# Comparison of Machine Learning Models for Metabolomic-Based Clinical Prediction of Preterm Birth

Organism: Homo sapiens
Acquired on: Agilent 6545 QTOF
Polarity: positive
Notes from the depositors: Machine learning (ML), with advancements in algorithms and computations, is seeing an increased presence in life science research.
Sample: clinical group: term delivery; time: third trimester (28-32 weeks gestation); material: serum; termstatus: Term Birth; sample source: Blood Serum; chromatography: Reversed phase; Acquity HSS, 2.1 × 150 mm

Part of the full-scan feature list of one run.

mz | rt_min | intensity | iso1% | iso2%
451.164 | 9.09 | 4.2e3 | 16 | -
519.349 | 9.12 | 8.3e3 | - | -
237.168 | 9.12 | 4.7e3 | 10 | -
518.323 | 9.17 | 4.4e3 | - | -
475.323 | 9.20 | 7.4e3 | 18 | 4
517.173 | 9.20 | 7.6e4 | 14 | 2
467.261 | 9.22 | 1.8e4 | 18 | 3
439.229 | 9.27 | 4.0e3 | 18 | -
249.183 | 9.27 | 1.3e5 | 10 | 1
227.201 | 9.28 | 4.3e3 | 18 | -
335.183 | 9.30 | 1.2e5 | 13 | 1
325.198 | 9.30 | 3.6e3 | 14 | -
431.297 | 9.34 | 3.7e3 | 20 | -
494.323 | 9.36 | 5.5e3 | 18 | -
709.469 | 9.37 | 4.7e3 | 28 | 7
437.193 | 9.38 | 6.8e3 | 18 | -
253.141 | 9.39 | 3.3e4 | 7 | 1
274.180 | 9.42 | 5.8e3 | 17 | -
439.229 | 9.43 | 4.9e3 | 19 | -
198.602 | 9.43 | 5.6e3 | 22 | -
298.177 | 9.43 | 3.6e3 | - | -
276.196 | 9.44 | 2.2e5 | 14 | 1
219.115 | 9.44 | 8.1e3 | 29 | -
161.096 | 9.44 | 7.4e3 | 11 | -
366.164 | 9.44 | 5.3e3 | 20 | -
336.195 | 9.44 | 4.0e3 | 40 | -
665.443 | 9.47 | 6.8e3 | 27 | 5
249.183 | 9.50 | 3.8e3 | - | -
359.218 | 9.51 | 4.2e3 | 19 | -
368.115 | 9.52 | 1.3e4 | 12 | 54
346.133 | 9.52 | 1.0e4 | 13 | 58
483.303 | 9.52 | 4.0e3 | 49 | -
341.208 | 9.53 | 6.9e3 | 17 | -
520.339 | 9.54 | 3.3e4 | 20 | 2
542.321 | 9.54 | 1.1e4 | 20 | -
279.647 | 9.55 | 5.0e3 | 28 | -
621.417 | 9.57 | 7.9e3 | 26 | 5
461.290 | 9.60 | 5.3e3 | 44 | -
525.303 | 9.63 | 1.3e4 | 26 | -
478.292 | 9.64 | 1.1e4 | 20 | 4
453.245 | 9.64 | 9.3e3 | 17 | -
577.391 | 9.65 | 8.0e3 | - | -
439.277 | 9.66 | 5.4e3 | 40 | -
502.292 | 9.67 | 4.1e3 | 22 | -
255.193 | 9.70 | 4.4e3 | 14 | -
542.322 | 9.71 | 3.3e5 | 25 | -
279.647 | 9.71 | 2.7e4 | 23 | -
520.341 | 9.72 | 3.4e5 | 27 | 3
539.313 | 9.72 | 6.7e3 | 46 | -
104.107 | 9.72 | 6.1e3 | 7 | -
544.338 | 9.74 | 3.7e4 | 18 | 2
566.321 | 9.74 | 2.5e4 | 21 | -
453.245 | 9.75 | 6.0e3 | 17 | -
241.178 | 9.78 | 3.1e4 | 7 | -
417.263 | 9.78 | 4.4e3 | - | -
533.365 | 9.80 | 6.5e3 | - | -
411.271 | 9.80 | 3.6e3 | 18 | -
395.250 | 9.85 | 4.0e3 | 39 | -
534.337 | 9.86 | 4.1e3 | 56 | -
512.324 | 9.90 | 5.0e3 | 18 | -
496.339 | 9.91 | 1.7e4 | 17 | 3
518.321 | 9.91 | 4.4e3 | - | -
723.485 | 9.93 | 6.5e3 | - | -
310.157 | 9.96 | 5.3e4 | 11 | 22
489.339 | 9.96 | 3.6e3 | - | -
291.196 | 9.97 | 2.4e5 | 15 | 1
276.160 | 9.97 | 8.0e4 | 10 | 1
331.187 | 9.97 | 5.5e3 | 15 | -
185.588 | 9.97 | 4.8e3 | 20 | -
347.183 | 9.98 | 2.7e5 | 15 | 1
325.201 | 9.98 | 3.4e4 | 13 | 2
490.311 | 10.02 | 5.6e3 | 49 | -
539.318 | 10.02 | 3.6e3 | 28 | -
454.292 | 10.03 | 1.1e4 | 16 | -
679.459 | 10.05 | 7.5e3 | 26 | -
468.298 | 10.07 | 6.6e3 | 42 | -
467.261 | 10.11 | 4.3e3 | 21 | -
267.647 | 10.12 | 1.7e4 | 22 | -
496.340 | 10.13 | 1.9e5 | 20 | 2
518.322 | 10.13 | 1.5e5 | 19 | 2
104.107 | 10.13 | 3.8e3 | - | -
546.354 | 10.15 | 7.2e3 | 26 | 5
568.336 | 10.15 | 5.5e3 | 24 | 5
289.154 | 10.16 | 1.5e4 | 8 | -
635.433 | 10.20 | 5.8e3 | - | -
446.285 | 10.23 | 6.4e3 | 41 | -
343.223 | 10.23 | 3.5e3 | 21 | -
563.357 | 10.24 | 3.7e3 | 62 | -
424.271 | 10.32 | 5.0e3 | - | -
541.344 | 10.32 | 4.8e3 | 52 | -
480.307 | 10.34 | 3.9e3 | 24 | -
591.407 | 10.34 | 4.3e3 | - | -
178.088 | 10.35 | 4.0e3 | 21 | -
235.170 | 10.36 | 4.1e4 | 10 | 1
309.206 | 10.38 | 2.5e4 | 13 | 2
331.187 | 10.38 | 8.9e3 | 14 | -
194.593 | 10.38 | 5.8e3 | 21 | -
553.335 | 10.41 | 6.3e4 | 19 | 3
519.332 | 10.41 | 5.0e3 | 50 | -
269.209 | 10.43 | 2.4e4 | 9 | -
